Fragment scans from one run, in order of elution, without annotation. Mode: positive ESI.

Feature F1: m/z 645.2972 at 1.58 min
628.271 (788) 496.401 (642) 482.711 (705) 421.913 (651) 359.195 (770) 351.822 (669) 326.162 (999) 261.986 (715) 241.068 (623) 230.155 (678)

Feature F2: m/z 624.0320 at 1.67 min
622.029 (999) 558.015 (40) 540.005 (138) 477.989 (57) 475.993 (40)

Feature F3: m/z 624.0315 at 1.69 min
622.028 (999) 558.015 (40) 540.005 (116) 477.988 (53)

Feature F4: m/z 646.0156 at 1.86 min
646.011 (129) 644.009 (999) 642.977 (97) 622.021 (128) 464.323 (97) 458.334 (97) 441.408 (131) 383.382 (91) 379.945 (91) 329.195 (100)

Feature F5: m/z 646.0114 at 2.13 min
644.333 (160) 644.013 (999) 622.020 (103) 420.492 (81) 379.174 (96) 244.129 (73) 228.131 (71) 213.110 (78) 183.116 (72) 150.012 (87)

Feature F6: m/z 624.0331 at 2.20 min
622.029 (999) 558.015 (44) 540.005 (136) 477.987 (58)

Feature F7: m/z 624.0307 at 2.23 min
622.028 (999) 558.014 (43) 540.005 (113) 477.988 (45)

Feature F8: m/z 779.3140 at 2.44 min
779.316 (617) 675.276 (257) 622.034 (243) 546.217 (390) 460.202 (999) 442.192 (280) 320.126 (414) 284.119 (237) 227.100 (454) 120.081 (555)

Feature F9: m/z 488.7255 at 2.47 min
430.703 (253) 343.207 (280) 276.134 (370) 272.170 (315) 255.142 (239) 177.098 (241) 175.118 (239) 129.100 (347) 120.079 (999) 116.068 (285)

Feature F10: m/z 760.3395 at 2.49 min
760.334 (811) 478.248 (284) 454.229 (319) 326.170 (631) 249.109 (409) 230.149 (417) 214.089 (252) 213.087 (999) 185.091 (835) 129.103 (394)

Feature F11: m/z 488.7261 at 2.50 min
458.230 (171) 343.211 (290) 288.087 (166) 276.132 (252) 272.170 (285) 255.143 (418) 177.101 (152) 175.120 (223) 173.051 (182) 120.081 (999)

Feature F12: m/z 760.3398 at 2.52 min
760.338 (769) 478.248 (293) 454.227 (316) 377.203 (363) 326.171 (513) 249.108 (399) 230.148 (372) 213.086 (999) 185.091 (731) 129.102 (671)

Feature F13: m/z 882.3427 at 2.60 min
882.347 (855) 759.303 (207) 648.259 (192) 633.252 (287) 476.195 (999) 228.098 (184) 227.102 (250) 207.115 (253) 199.108 (182) 185.087 (182)

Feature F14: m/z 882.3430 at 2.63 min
882.342 (999) 648.236 (176) 633.248 (171) 477.201 (256) 476.197 (835) 458.189 (173) 407.158 (185) 371.148 (211) 284.120 (268) 227.101 (220)

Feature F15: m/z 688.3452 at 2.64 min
688.348 (999) 622.022 (566) 602.000 (257) 471.220 (271) 358.124 (503) 331.231 (465) 245.076 (280) 229.077 (498) 218.147 (442) 217.083 (286)

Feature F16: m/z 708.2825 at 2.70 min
708.287 (217) 705.971 (230) 602.023 (334) 302.132 (999) 236.108 (181) 235.108 (282) 227.102 (223) 207.112 (605) 205.089 (198) 199.107 (214)

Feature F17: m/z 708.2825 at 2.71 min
705.979 (180) 602.008 (187) 407.146 (174) 303.134 (236) 302.135 (999) 292.129 (332) 227.103 (461) 207.113 (391) 199.108 (279) 187.069 (241)

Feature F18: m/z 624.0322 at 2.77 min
622.028 (999) 558.016 (41) 540.006 (105)

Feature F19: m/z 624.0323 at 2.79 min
622.029 (999) 558.015 (43) 540.005 (123) 477.990 (60)

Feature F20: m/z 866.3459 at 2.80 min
866.349 (827) 761.310 (501) 460.202 (999) 442.190 (215) 407.146 (185) 355.165 (349) 284.120 (256) 235.104 (200) 227.102 (241) 199.112 (196)

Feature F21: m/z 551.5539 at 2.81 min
426.239 (361) 342.127 (327) 316.110 (311) 241.081 (463) 240.133 (999) 169.095 (782) 167.087 (319) 141.101 (447) 129.101 (806) 102.053 (381)

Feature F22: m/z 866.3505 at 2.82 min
866.346 (704) 762.319 (237) 633.250 (250) 575.235 (253) 527.197 (238) 460.202 (999) 442.190 (246) 399.152 (263) 355.161 (241) 227.103 (410)

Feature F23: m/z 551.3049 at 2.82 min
413.164 (255) 408.224 (271) 342.124 (506) 299.135 (245) 241.082 (453) 240.133 (408) 169.096 (999) 141.103 (572) 136.067 (320) 129.100 (789)

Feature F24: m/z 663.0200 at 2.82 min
622.031 (999) 330.128 (537) 311.173 (371) 259.090 (875) 244.129 (298) 241.080 (254) 240.135 (455) 169.099 (564) 129.103 (260) 102.050 (309)

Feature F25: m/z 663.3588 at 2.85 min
622.025 (999) 602.016 (248) 330.130 (267) 259.092 (416) 242.087 (326) 241.080 (473) 240.131 (537) 199.069 (306) 169.097 (520) 141.101 (270)

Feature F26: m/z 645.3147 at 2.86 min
573.275 (392) 422.204 (484) 259.095 (555) 223.067 (436) 215.139 (650) 213.084 (452) 205.118 (999) 187.106 (428) 173.090 (927) 136.060 (404)

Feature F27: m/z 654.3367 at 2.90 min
652.288 (613) 585.816 (305) 581.242 (314) 313.178 (386) 240.129 (482) 230.113 (305) 195.111 (388) 187.109 (291) 183.149 (318) 129.102 (999)

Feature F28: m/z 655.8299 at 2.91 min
571.311 (396) 258.108 (300) 240.130 (276) 240.097 (400) 226.113 (342) 195.112 (370) 187.110 (327) 183.146 (340) 183.075 (318) 129.102 (999)

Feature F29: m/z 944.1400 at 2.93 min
944.145 (999) 938.468 (293) 938.178 (277) 847.123 (206) 585.298 (235) 571.316 (249) 240.132 (256) 231.100 (206) 129.102 (288) 101.069 (234)

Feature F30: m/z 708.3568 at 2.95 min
585.806 (239) 585.307 (240) 528.772 (222) 480.238 (263) 471.733 (243) 313.186 (204) 240.133 (306) 217.078 (233) 183.149 (297) 129.101 (999)

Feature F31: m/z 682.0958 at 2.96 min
623.032 (325) 622.028 (999) 596.804 (179) 551.714 (156) 519.232 (187) 440.234 (183) 216.101 (223) 201.092 (173) 200.101 (165) 129.102 (227)

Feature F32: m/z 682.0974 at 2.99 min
623.022 (145) 622.029 (999) 555.344 (135) 528.699 (122) 509.276 (124) 473.746 (159) 456.200 (126) 258.143 (138) 212.098 (161) 203.099 (144)

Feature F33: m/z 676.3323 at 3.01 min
514.260 (333) 465.218 (385) 464.712 (606) 456.214 (610) 341.162 (377) 258.109 (327) 231.095 (639) 203.102 (999) 185.090 (531) 129.102 (622)

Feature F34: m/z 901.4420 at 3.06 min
901.445 (999) 895.431 (166) 831.388 (218) 830.897 (231) 589.245 (181) 313.183 (219) 231.097 (342) 230.114 (188) 203.106 (196) 129.101 (297)

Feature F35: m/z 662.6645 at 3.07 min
622.024 (522) 325.183 (999) 308.158 (672) 266.150 (494) 258.107 (401) 220.141 (514) 216.131 (539) 212.103 (499) 195.073 (893) 129.103 (457)

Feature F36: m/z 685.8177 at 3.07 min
622.027 (999) 507.263 (341) 464.718 (308) 231.095 (579) 217.082 (304) 203.101 (799) 185.088 (421) 183.151 (331) 129.102 (650) 102.052 (286)

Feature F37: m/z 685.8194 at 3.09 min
623.031 (287) 622.028 (999) 397.881 (193) 313.191 (190) 231.099 (271) 230.116 (335) 205.099 (180) 203.101 (258) 183.145 (199) 129.101 (196)

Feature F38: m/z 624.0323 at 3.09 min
622.028 (999) 558.013 (48) 540.006 (126) 477.987 (50)

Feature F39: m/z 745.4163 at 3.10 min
745.419 (999) 705.994 (173) 617.362 (243) 227.101 (247) 225.123 (269) 187.107 (173) 145.105 (175) 129.100 (182) 115.086 (199) 110.073 (195)

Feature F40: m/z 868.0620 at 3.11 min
868.067 (584) 844.412 (533) 843.418 (509) 726.356 (372) 454.224 (362) 326.169 (735) 213.087 (999) 185.092 (567) 129.100 (487) 118.083 (303)

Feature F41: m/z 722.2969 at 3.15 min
722.290 (226) 597.242 (143) 407.158 (179) 399.153 (157) 317.153 (241) 316.149 (999) 227.103 (310) 219.095 (175) 207.113 (410) 129.100 (148)

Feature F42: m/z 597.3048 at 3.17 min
582.294 (633) 525.743 (558) 403.218 (479) 319.169 (541) 254.111 (475) 229.112 (483) 174.061 (603) 146.062 (999) 129.103 (662) 104.052 (691)

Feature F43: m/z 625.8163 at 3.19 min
624.031 (239) 623.030 (999) 622.026 (253) 559.018 (56) 542.007 (58) 541.005 (121) 540.006 (99) 478.990 (51) 477.986 (50) 129.102 (43)

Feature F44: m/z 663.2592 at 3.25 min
663.257 (379) 657.788 (242) 654.758 (216) 654.240 (261) 622.022 (999) 476.137 (242) 467.144 (265) 412.125 (220) 205.113 (297) 102.056 (216)

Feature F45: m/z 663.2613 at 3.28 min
663.257 (304) 622.027 (999) 527.685 (231) 258.107 (296) 227.089 (237) 213.089 (223) 196.079 (248) 185.089 (368) 129.064 (422) 110.070 (221)

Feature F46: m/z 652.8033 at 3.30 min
652.810 (273) 389.228 (227) 276.152 (281) 258.111 (307) 240.094 (321) 226.121 (433) 213.084 (264) 203.080 (230) 147.074 (258) 129.102 (999)

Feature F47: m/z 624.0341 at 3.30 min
622.029 (999) 558.018 (43) 540.004 (135) 477.988 (52)

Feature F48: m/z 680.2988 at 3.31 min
622.024 (999) 518.222 (243) 356.139 (274) 258.106 (255) 240.129 (255) 240.092 (457) 205.120 (562) 159.113 (255) 155.081 (336) 129.103 (253)

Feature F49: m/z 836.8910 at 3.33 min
759.384 (282) 746.360 (301) 586.270 (303) 484.236 (311) 373.205 (309) 355.194 (313) 268.163 (999) 217.068 (305) 213.122 (553) 201.121 (267)

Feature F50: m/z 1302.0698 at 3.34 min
1302.075 (999) 845.448 (197) 845.361 (302) 844.365 (424) 785.377 (189) 656.243 (197) 454.218 (187) 326.174 (201) 213.082 (370) 185.088 (256)

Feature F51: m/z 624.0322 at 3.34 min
622.029 (999) 540.004 (141) 477.987 (58)

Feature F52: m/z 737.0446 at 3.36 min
644.009 (336) 387.147 (537) 317.111 (157) 316.113 (999) 288.118 (282) 245.075 (273) 227.066 (646) 217.083 (210) 187.071 (194) 129.101 (183)

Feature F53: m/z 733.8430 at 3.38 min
644.005 (132) 387.150 (596) 349.208 (217) 317.113 (337) 316.113 (999) 288.118 (165) 245.076 (220) 227.065 (329) 159.072 (161) 129.102 (132)

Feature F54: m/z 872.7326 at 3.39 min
872.730 (516) 857.420 (357) 726.341 (263) 326.167 (273) 315.133 (281) 283.171 (263) 213.085 (999) 185.090 (972) 183.154 (279) 132.103 (300)

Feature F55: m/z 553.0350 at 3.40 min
386.241 (396) 286.102 (451) 258.107 (527) 227.066 (695) 217.080 (399) 187.071 (320) 173.091 (363) 159.075 (698) 143.117 (579) 129.101 (999)

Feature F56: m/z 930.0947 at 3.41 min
930.089 (326) 726.342 (349) 454.230 (333) 326.170 (577) 304.181 (244) 213.086 (509) 205.118 (999) 185.089 (322) 159.111 (313) 118.087 (277)

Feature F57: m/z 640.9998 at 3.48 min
602.015 (999) 459.201 (772) 342.139 (675) 338.182 (753) 326.169 (642) 226.118 (629) 211.145 (759) 185.095 (636) 129.103 (623) 126.053 (928)

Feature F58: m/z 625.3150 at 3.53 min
623.030 (363) 622.028 (999) 558.015 (50) 541.008 (40) 540.005 (130) 477.986 (49) 475.994 (48)

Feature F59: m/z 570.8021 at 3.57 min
275.207 (132) 244.128 (191) 242.188 (78) 240.133 (156) 226.117 (225) 215.138 (246) 213.087 (150) 201.085 (88) 147.112 (92) 129.102 (999)

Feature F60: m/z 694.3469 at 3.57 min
387.152 (552) 317.117 (375) 316.114 (999) 288.123 (284) 258.149 (244) 245.078 (403) 227.065 (816) 217.083 (398) 199.070 (390) 187.068 (271)

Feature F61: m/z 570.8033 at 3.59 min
275.206 (107) 244.129 (175) 240.134 (145) 226.118 (237) 216.135 (113) 215.138 (121) 213.086 (163) 147.112 (107) 130.104 (87) 129.102 (999)

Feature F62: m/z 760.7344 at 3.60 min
760.736 (418) 754.726 (252) 712.034 (249) 344.127 (227) 275.204 (198) 244.128 (193) 240.130 (159) 226.119 (484) 213.088 (486) 129.101 (999)

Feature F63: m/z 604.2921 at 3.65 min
287.103 (273) 250.121 (451) 240.134 (193) 226.120 (207) 224.061 (199) 186.134 (196) 185.163 (340) 185.128 (999) 157.132 (754) 129.100 (448)

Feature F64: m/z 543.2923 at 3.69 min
466.275 (296) 314.148 (249) 226.116 (341) 204.136 (247) 185.093 (249) 166.062 (267) 136.074 (286) 129.101 (999) 120.077 (333) 110.072 (339)

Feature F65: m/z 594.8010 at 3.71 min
594.799 (540) 244.129 (726) 226.120 (370) 207.084 (399) 147.113 (501) 130.091 (401) 129.102 (999) 120.082 (653) 110.071 (396) 101.072 (422)

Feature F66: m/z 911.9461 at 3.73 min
911.948 (769) 486.221 (179) 388.153 (146) 387.151 (851) 317.118 (191) 316.114 (999) 288.114 (128) 260.193 (184) 245.072 (293) 227.068 (172)

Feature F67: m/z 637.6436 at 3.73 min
631.315 (207) 477.268 (275) 327.168 (252) 234.143 (314) 226.117 (402) 213.085 (457) 185.092 (262) 130.107 (205) 129.101 (999) 102.054 (342)

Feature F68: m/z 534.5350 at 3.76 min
297.156 (198) 244.127 (280) 226.116 (248) 213.088 (214) 187.072 (216) 130.104 (221) 130.084 (205) 129.102 (999) 120.080 (268) 104.052 (303)

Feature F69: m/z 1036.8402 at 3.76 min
1036.837 (350) 1031.540 (113) 486.221 (166) 413.266 (130) 387.148 (750) 317.154 (151) 316.114 (999) 288.116 (170) 245.080 (194) 227.064 (190)

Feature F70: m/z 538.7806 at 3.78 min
244.129 (168) 240.134 (210) 226.118 (259) 216.135 (130) 215.138 (188) 213.086 (179) 209.091 (99) 147.112 (114) 129.102 (999) 102.054 (97)

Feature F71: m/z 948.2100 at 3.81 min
948.212 (151) 388.153 (144) 387.151 (720) 317.117 (104) 316.113 (999) 301.148 (157) 288.120 (151) 258.108 (135) 245.077 (269) 227.064 (386)

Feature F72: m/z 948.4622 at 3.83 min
948.464 (144) 388.153 (182) 387.151 (676) 317.116 (186) 316.113 (999) 288.120 (256) 245.077 (306) 227.066 (455) 169.096 (120) 129.101 (136)

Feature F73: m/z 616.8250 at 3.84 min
616.827 (810) 560.797 (733) 331.210 (427) 258.144 (411) 217.083 (999) 216.135 (433) 201.125 (427) 197.093 (767) 175.117 (427) 129.101 (616)

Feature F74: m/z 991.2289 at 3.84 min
472.215 (336) 388.152 (288) 387.145 (595) 316.112 (999) 288.113 (278) 258.111 (280) 245.077 (377) 227.068 (443) 173.053 (278) 155.080 (244)

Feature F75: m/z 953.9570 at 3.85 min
953.962 (288) 388.152 (293) 387.152 (475) 316.113 (999) 288.120 (306) 245.073 (425) 228.093 (286) 215.133 (276) 187.107 (357) 129.102 (387)

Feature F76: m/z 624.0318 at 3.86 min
622.028 (999) 558.014 (43) 540.006 (129) 477.990 (52)

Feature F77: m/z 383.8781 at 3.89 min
263.104 (201) 235.107 (501) 229.117 (222) 201.122 (999) 183.114 (276) 158.092 (245) 157.134 (546) 157.103 (255) 156.101 (436) 120.079 (466)

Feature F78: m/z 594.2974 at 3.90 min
496.232 (375) 445.196 (318) 240.133 (673) 226.120 (330) 213.087 (318) 200.140 (476) 188.071 (378) 183.145 (400) 173.130 (458) 129.101 (999)

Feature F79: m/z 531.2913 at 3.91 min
531.286 (304) 447.270 (323) 430.236 (281) 330.182 (350) 245.096 (676) 217.138 (671) 175.117 (255) 129.100 (263) 105.056 (281) 104.052 (999)

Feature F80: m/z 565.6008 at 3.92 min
262.138 (266) 244.128 (282) 240.131 (595) 215.137 (301) 213.086 (286) 201.084 (274) 198.124 (282) 183.147 (296) 130.083 (313) 129.102 (999)

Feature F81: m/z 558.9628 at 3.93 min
254.160 (622) 245.072 (503) 237.132 (444) 226.116 (548) 217.082 (674) 185.094 (479) 171.148 (492) 159.092 (618) 129.101 (999) 120.079 (671)

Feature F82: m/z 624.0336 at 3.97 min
622.028 (999) 540.005 (130) 477.988 (60)

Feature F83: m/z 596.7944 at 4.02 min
596.796 (999) 453.263 (206) 452.754 (272) 379.216 (235) 175.119 (429) 174.058 (209) 146.062 (403) 129.098 (353) 120.079 (233) 110.070 (343)

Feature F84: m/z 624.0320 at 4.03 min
622.028 (999) 540.006 (117) 477.988 (46)

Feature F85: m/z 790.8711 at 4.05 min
588.307 (499) 512.763 (231) 460.245 (221) 426.706 (213) 418.195 (223) 284.143 (383) 232.141 (419) 226.117 (209) 171.113 (792) 143.116 (999)

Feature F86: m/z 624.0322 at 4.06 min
622.028 (999) 540.005 (125) 477.988 (45)

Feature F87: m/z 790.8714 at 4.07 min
588.307 (360) 300.149 (267) 244.088 (231) 226.119 (211) 175.117 (233) 171.111 (472) 159.089 (228) 144.125 (386) 143.116 (999) 129.102 (253)

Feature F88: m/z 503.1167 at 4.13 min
284.118 (73) 256.068 (228) 255.064 (999) 240.139 (61) 226.120 (103) 215.135 (70) 199.072 (65) 173.092 (58) 129.100 (179) 120.083 (89)

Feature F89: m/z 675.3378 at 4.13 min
585.246 (344) 313.152 (388) 244.128 (352) 231.149 (303) 226.120 (628) 215.145 (332) 213.086 (386) 198.129 (300) 185.090 (432) 129.101 (999)

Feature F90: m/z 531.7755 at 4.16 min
316.685 (186) 285.075 (454) 279.136 (194) 240.130 (173) 233.060 (208) 202.125 (164) 201.121 (221) 155.083 (243) 129.101 (999) 98.060 (165)

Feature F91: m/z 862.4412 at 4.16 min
862.442 (999) 860.938 (44) 859.703 (39) 700.373 (35) 414.192 (42) 413.189 (42) 341.154 (35) 199.100 (41) 175.118 (54) 173.093 (34)

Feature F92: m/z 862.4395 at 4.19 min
862.443 (999) 413.188 (66) 399.185 (68) 357.172 (61) 303.157 (61) 302.142 (89) 297.152 (65) 169.134 (59) 157.096 (74) 129.105 (59)

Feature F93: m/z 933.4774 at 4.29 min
933.479 (999) 502.230 (39) 484.216 (36) 429.193 (35) 358.182 (61) 302.149 (47) 246.094 (27) 245.094 (38) 227.104 (32) 175.117 (37)

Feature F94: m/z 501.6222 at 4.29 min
487.330 (410) 340.185 (347) 235.107 (298) 227.102 (877) 218.150 (321) 213.157 (457) 199.107 (516) 185.164 (999) 181.094 (338) 136.076 (684)

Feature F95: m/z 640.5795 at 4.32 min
602.023 (316) 567.231 (291) 303.153 (425) 302.150 (804) 298.217 (438) 213.091 (353) 185.127 (999) 157.132 (650) 129.101 (475) 110.072 (349)

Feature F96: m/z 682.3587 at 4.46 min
623.039 (263) 622.029 (999) 361.243 (236) 272.157 (230) 229.117 (282) 228.128 (261) 201.125 (272) 173.129 (483) 169.131 (299) 129.102 (322)

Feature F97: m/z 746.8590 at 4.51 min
737.342 (268) 667.324 (250) 653.326 (259) 484.270 (552) 398.247 (252) 371.191 (295) 300.151 (707) 229.119 (580) 201.122 (999) 173.128 (308)

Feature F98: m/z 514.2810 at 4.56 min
429.277 (261) 301.183 (277) 213.087 (907) 201.122 (999) 191.084 (506) 185.090 (257) 183.150 (287) 173.127 (275) 129.102 (302) 104.050 (279)

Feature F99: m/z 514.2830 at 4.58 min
441.194 (410) 301.185 (665) 244.162 (331) 213.086 (868) 201.122 (999) 185.090 (383) 183.115 (361) 173.126 (562) 143.082 (597) 129.101 (546)

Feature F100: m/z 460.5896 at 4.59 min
277.118 (214) 244.160 (395) 244.125 (197) 235.106 (223) 226.161 (182) 226.116 (187) 215.138 (186) 207.111 (999) 129.100 (383) 120.080 (906)

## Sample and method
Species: Mus musculus
MS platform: maXis
Preparation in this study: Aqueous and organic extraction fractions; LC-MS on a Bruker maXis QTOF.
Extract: aqueous
Data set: Mouse dataset
Tags: Mouse
